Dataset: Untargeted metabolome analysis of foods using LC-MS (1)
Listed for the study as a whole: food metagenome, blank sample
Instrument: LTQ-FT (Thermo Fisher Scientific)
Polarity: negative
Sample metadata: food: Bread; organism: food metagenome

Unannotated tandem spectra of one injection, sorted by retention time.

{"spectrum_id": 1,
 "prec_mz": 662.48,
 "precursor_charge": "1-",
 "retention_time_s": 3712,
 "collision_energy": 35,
 "m_z": [580.28, 490.69, 434.23, 572.21, 644.73, 430.49, 300.20, 435.45, 387.52, 645.44],
 "rel": [10000, 6738, 5776, 5483, 5312, 4492, 3997, 3062, 1779, 1349]}

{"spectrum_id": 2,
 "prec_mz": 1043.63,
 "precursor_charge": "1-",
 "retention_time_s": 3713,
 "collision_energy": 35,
 "m_z": [1019.31, 926.12, 881.44, 1012.44, 697.51, 981.60, 457.20, 698.15, 1025.62, 713.86],
 "rel": [10000, 7261, 6157, 3032, 2339, 1752, 1592, 1550, 834, 754]}

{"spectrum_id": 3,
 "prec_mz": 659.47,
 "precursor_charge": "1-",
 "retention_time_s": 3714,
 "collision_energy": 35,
 "m_z": [579.36, 615.46, 643.22, 433.00, 330.14, 331.17, 329.39, 589.23, 561.38, 579.96],
 "rel": [10000, 4272, 4021, 3386, 3049, 2925, 2517, 2354, 1958, 1937]}

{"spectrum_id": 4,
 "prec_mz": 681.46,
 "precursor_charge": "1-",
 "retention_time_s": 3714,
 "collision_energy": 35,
 "m_z": [329.28, 351.20, 233.17, 251.14, 249.25],
 "rel": [10000, 7163, 3047, 1476, 452]}

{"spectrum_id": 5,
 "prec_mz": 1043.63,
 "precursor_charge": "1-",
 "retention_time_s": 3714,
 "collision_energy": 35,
 "m_z": [953.50, 551.24, 981.13, 1025.61, 785.24],
 "rel": [10000, 6309, 3188, 3052, 2391]}

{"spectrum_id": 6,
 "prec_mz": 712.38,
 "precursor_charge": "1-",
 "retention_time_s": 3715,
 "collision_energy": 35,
 "m_z": [594.14, 494.23, 476.38, 475.77, 381.17, 382.23],
 "rel": [10000, 4138, 2593, 515, 504, 306]}

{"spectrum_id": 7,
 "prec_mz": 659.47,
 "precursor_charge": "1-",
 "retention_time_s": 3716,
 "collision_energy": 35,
 "m_z": [643.26, 579.58, 331.16, 329.41, 644.42, 617.40, 516.45, 382.20, 535.26, 623.37],
 "rel": [10000, 8325, 7998, 6362, 6006, 5034, 4114, 3977, 3398, 3179]}

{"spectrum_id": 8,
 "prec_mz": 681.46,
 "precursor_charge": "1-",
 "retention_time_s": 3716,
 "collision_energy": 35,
 "m_z": [329.29, 351.23, 233.21, 251.11, 249.16, 231.10],
 "rel": [10000, 7432, 2627, 2000, 532, 416]}

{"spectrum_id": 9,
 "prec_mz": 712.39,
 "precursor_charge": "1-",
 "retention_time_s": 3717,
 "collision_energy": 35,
 "m_z": [594.17, 494.31, 476.22, 381.27],
 "rel": [10000, 4326, 3772, 500]}

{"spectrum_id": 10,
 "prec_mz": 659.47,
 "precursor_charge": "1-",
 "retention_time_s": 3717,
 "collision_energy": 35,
 "m_z": [643.27, 330.08, 625.43, 639.55, 429.45, 579.44, 581.58, 433.38, 601.44, 545.46],
 "rel": [10000, 9331, 5654, 4314, 4006, 3584, 3379, 2966, 2683, 2678]}

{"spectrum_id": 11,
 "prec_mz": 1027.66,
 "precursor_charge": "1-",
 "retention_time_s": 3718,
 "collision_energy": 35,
 "m_z": [697.42],
 "rel": [10000]}

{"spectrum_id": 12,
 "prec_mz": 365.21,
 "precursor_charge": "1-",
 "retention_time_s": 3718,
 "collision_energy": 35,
 "m_z": [329.22, 346.97],
 "rel": [10000, 347]}

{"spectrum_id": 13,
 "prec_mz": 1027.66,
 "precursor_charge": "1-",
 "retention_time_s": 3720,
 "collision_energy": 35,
 "m_z": [697.46],
 "rel": [10000]}

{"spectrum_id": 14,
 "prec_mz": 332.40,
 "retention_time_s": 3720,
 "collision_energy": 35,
 "m_z": [232.20, 231.16, 314.30, 214.19, 230.21, 212.16, 213.09, 296.17, 312.33, 211.26],
 "rel": [10000, 8120, 6416, 5327, 4753, 4153, 4038, 3406, 1483, 1464]}

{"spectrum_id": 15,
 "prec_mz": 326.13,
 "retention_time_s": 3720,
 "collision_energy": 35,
 "m_z": [239.17, 183.01],
 "rel": [10000, 7104]}

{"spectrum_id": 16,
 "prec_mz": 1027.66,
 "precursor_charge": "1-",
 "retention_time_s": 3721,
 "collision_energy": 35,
 "m_z": [698.48, 697.52],
 "rel": [10000, 8511]}

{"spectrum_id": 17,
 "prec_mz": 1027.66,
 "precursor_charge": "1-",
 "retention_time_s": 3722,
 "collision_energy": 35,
 "m_z": [697.52],
 "rel": [10000]}

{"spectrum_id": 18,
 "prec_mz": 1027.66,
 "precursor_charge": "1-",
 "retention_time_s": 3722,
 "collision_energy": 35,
 "m_z": [698.58, 697.57],
 "rel": [10000, 6562]}

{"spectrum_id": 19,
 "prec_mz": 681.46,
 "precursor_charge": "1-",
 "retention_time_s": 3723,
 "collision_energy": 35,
 "m_z": [583.42, 353.28, 665.52, 330.27, 584.44, 352.22, 329.27, 371.28, 351.25, 354.35],
 "rel": [10000, 5303, 3025, 1353, 1254, 1143, 1072, 1055, 767, 660]}

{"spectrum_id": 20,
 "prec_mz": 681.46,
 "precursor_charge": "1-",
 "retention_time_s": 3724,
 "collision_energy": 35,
 "m_z": [329.31, 583.47, 351.23, 353.23, 330.39, 233.11, 352.22, 665.62, 251.21, 647.61],
 "rel": [10000, 8301, 7485, 4778, 3374, 2917, 2147, 1954, 1327, 662]}

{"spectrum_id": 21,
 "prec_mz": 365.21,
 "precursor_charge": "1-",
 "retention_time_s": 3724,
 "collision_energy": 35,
 "m_z": [329.29],
 "rel": [10000]}

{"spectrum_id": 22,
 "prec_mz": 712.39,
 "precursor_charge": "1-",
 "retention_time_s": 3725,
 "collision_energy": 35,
 "m_z": [594.21, 383.19, 494.24, 283.03, 595.19, 476.28, 265.18, 495.18, 477.33],
 "rel": [10000, 9141, 3459, 3137, 2842, 2203, 1059, 934, 673]}

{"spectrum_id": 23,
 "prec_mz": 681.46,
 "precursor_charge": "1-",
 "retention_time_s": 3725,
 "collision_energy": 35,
 "m_z": [329.28, 351.25, 583.50, 233.13, 353.25, 330.39, 251.15, 352.20, 665.51, 249.19],
 "rel": [10000, 7114, 4209, 2542, 2312, 1686, 1664, 1437, 999, 464]}

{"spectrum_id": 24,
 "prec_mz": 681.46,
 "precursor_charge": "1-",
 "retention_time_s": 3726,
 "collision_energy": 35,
 "m_z": [583.45, 353.30, 665.51, 329.31, 330.32, 584.43, 351.26, 352.20, 371.27, 565.43],
 "rel": [10000, 5171, 3413, 1448, 1329, 1296, 1215, 1057, 956, 762]}

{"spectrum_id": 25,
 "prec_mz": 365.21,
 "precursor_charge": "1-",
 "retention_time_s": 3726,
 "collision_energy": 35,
 "m_z": [329.32],
 "rel": [10000]}

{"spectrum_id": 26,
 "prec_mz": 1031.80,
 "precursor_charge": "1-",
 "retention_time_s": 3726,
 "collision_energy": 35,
 "m_z": [687.62, 329.27, 701.47, 972.70],
 "rel": [10000, 2469, 1230, 830]}

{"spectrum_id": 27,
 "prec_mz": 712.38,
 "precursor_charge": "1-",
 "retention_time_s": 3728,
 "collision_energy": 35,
 "m_z": [594.23, 383.13, 494.23, 595.25, 476.22, 283.14, 495.20, 265.17, 477.36],
 "rel": [10000, 7505, 3384, 3013, 2397, 2311, 914, 831, 685]}

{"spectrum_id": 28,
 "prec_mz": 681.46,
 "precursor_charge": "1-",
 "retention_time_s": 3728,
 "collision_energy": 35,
 "m_z": [329.28, 351.21, 233.13, 583.48, 251.15, 330.28, 352.20, 353.23, 665.47, 249.26],
 "rel": [10000, 7163, 2595, 2253, 1954, 1725, 1390, 1333, 654, 415]}

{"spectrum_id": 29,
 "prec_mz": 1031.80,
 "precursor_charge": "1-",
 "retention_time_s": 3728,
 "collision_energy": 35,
 "m_z": [687.61, 329.32, 701.43, 972.74],
 "rel": [10000, 1558, 1552, 465]}

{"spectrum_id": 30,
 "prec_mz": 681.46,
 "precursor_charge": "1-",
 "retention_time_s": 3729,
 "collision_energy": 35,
 "m_z": [583.43, 353.25, 330.29, 665.51, 329.29, 352.17, 351.24, 584.41, 371.26, 233.24],
 "rel": [10000, 5796, 3240, 2935, 2747, 2158, 1946, 1571, 1265, 890]}

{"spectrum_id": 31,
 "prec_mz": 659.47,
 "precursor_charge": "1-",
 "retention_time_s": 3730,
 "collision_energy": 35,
 "m_z": [329.23, 579.42, 623.26, 641.25, 614.56, 311.16],
 "rel": [10000, 4702, 1871, 864, 312, 311]}

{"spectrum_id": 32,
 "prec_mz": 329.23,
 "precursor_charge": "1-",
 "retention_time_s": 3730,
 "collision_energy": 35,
 "m_z": [229.17, 230.16, 211.16, 212.14, 312.28, 294.26, 311.25, 171.13, 293.32, 310.26],
 "rel": [10000, 7505, 5967, 5332, 4231, 2793, 2185, 1334, 1304, 600]}

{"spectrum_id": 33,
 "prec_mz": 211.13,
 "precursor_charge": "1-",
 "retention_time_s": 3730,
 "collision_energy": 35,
 "m_z": [183.10, 193.10, 167.04],
 "rel": [10000, 2947, 998]}

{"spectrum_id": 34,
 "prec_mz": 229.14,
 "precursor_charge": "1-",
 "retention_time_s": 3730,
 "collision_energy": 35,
 "m_z": [211.12, 209.12, 127.02, 125.10, 167.07, 155.09, 165.09, 183.17, 171.13],
 "rel": [10000, 5176, 1558, 1472, 1300, 1294, 789, 789, 471]}

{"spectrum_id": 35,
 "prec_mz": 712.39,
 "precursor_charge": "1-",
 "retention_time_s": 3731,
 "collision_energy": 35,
 "m_z": [594.20, 383.19, 494.23, 595.26, 283.09, 476.21, 477.23, 495.34, 265.12, 437.30],
 "rel": [10000, 8633, 3247, 3198, 2527, 2257, 891, 841, 833, 610]}

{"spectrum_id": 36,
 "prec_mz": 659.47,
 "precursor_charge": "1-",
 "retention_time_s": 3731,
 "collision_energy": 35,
 "m_z": [329.26, 579.37, 623.56, 641.04, 622.96, 616.52, 333.17, 293.42],
 "rel": [10000, 6699, 2216, 2145, 1294, 377, 337, 301]}

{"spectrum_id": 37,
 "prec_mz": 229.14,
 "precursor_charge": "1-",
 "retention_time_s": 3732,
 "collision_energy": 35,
 "m_z": [211.07, 209.09, 127.02, 124.96, 155.14, 183.16, 167.13, 165.10, 171.02],
 "rel": [10000, 4695, 1550, 1522, 1313, 934, 878, 670, 368]}

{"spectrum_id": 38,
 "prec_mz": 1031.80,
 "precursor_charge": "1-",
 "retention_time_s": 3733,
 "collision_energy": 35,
 "m_z": [687.60, 329.21, 701.50, 679.30],
 "rel": [10000, 1515, 1062, 322]}

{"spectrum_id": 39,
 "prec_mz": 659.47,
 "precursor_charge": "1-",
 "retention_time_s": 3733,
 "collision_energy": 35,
 "m_z": [329.33, 579.35, 623.16, 641.56, 640.81, 623.93, 579.99, 217.18],
 "rel": [10000, 5884, 2930, 735, 625, 410, 350, 312]}

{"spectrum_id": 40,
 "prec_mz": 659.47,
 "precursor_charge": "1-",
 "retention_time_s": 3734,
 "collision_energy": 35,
 "m_z": [580.20, 329.28, 624.38, 330.22, 428.13, 440.44, 642.41, 531.18, 616.46, 608.76],
 "rel": [10000, 5640, 4973, 3284, 2301, 1426, 1283, 1180, 744, 741]}

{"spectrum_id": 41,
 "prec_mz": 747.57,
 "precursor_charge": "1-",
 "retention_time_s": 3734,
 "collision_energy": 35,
 "m_z": [687.56],
 "rel": [10000]}

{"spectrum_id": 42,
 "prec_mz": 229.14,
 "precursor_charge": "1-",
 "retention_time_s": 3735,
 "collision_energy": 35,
 "m_z": [211.10, 209.09, 125.06, 155.17, 127.09, 167.06, 183.17, 185.11, 165.08, 171.12],
 "rel": [10000, 4785, 1382, 1370, 1274, 1232, 929, 427, 358, 324]}

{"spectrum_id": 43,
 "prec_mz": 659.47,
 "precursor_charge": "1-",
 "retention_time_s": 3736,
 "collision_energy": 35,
 "m_z": [580.53, 624.01, 579.83, 571.44, 616.24, 488.25, 491.56, 624.70, 542.14, 292.43],
 "rel": [10000, 3901, 3882, 1990, 1449, 1279, 1168, 950, 866, 840]}

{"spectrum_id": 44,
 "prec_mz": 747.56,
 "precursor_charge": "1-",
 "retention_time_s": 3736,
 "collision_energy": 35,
 "m_z": [687.62],
 "rel": [10000]}

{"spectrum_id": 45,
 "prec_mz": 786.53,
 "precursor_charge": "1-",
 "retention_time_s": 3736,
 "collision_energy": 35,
 "m_z": [699.38, 419.38, 417.38, 283.33, 281.40, 415.23],
 "rel": [10000, 1159, 654, 515, 375, 356]}

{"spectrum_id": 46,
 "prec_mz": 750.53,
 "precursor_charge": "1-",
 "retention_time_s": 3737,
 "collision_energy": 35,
 "m_z": [690.57, 689.77],
 "rel": [10000, 1685]}

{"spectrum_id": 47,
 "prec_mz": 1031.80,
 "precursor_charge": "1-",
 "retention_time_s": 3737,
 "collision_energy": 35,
 "m_z": [688.56, 687.57, 329.45, 973.79, 330.44, 975.41, 1013.46, 702.54],
 "rel": [10000, 6338, 1184, 831, 797, 558, 421, 369]}

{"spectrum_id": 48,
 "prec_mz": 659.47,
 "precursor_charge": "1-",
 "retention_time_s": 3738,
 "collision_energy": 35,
 "m_z": [580.33, 624.25, 651.65, 292.37, 643.45, 506.28, 530.61, 582.96, 466.43, 420.35],
 "rel": [10000, 6230, 1962, 748, 612, 556, 542, 500, 489, 459]}

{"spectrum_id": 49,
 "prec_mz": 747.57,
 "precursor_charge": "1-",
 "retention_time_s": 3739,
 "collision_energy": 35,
 "m_z": [687.61],
 "rel": [10000]}

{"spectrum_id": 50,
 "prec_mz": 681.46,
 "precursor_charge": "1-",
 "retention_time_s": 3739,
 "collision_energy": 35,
 "m_z": [329.34, 351.21, 233.15, 251.20, 231.00],
 "rel": [10000, 6396, 2172, 1074, 313]}

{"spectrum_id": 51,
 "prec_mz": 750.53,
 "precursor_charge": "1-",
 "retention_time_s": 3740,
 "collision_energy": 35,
 "m_z": [690.49, 689.76],
 "rel": [10000, 2040]}

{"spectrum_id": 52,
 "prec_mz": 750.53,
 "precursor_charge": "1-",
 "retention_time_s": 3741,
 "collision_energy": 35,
 "m_z": [690.49, 689.66],
 "rel": [10000, 3123]}

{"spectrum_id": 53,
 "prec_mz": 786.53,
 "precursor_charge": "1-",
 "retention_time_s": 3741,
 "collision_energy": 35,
 "m_z": [699.44, 419.29, 417.39, 283.29, 281.34],
 "rel": [10000, 1377, 550, 444, 328]}

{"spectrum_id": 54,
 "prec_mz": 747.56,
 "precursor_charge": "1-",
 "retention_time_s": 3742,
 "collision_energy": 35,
 "m_z": [688.61, 687.88],
 "rel": [10000, 2671]}

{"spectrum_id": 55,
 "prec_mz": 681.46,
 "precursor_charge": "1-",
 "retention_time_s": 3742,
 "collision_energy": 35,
 "m_z": [329.36, 351.31, 233.05, 251.24, 350.69, 249.01],
 "rel": [10000, 5532, 2499, 1509, 562, 438]}

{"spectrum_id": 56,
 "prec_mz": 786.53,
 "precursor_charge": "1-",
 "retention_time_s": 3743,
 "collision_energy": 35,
 "m_z": [699.41, 419.36, 283.36, 417.28, 437.36],
 "rel": [10000, 978, 523, 461, 363]}

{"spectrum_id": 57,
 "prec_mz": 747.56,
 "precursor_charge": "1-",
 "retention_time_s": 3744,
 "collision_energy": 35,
 "m_z": [688.62, 687.73],
 "rel": [10000, 1825]}

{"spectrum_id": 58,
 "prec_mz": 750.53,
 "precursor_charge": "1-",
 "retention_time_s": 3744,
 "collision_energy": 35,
 "m_z": [691.47, 690.59],
 "rel": [10000, 1866]}

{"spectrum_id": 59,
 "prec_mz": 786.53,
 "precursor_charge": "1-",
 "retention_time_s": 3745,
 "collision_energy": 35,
 "m_z": [699.45, 700.53, 419.35, 417.36, 283.33, 279.36, 415.34, 437.20, 420.42],
 "rel": [10000, 5312, 1379, 772, 585, 423, 336, 316, 312]}

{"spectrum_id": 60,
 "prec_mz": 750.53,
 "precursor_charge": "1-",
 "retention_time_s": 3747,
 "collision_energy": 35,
 "m_z": [691.50, 690.39],
 "rel": [10000, 1438]}
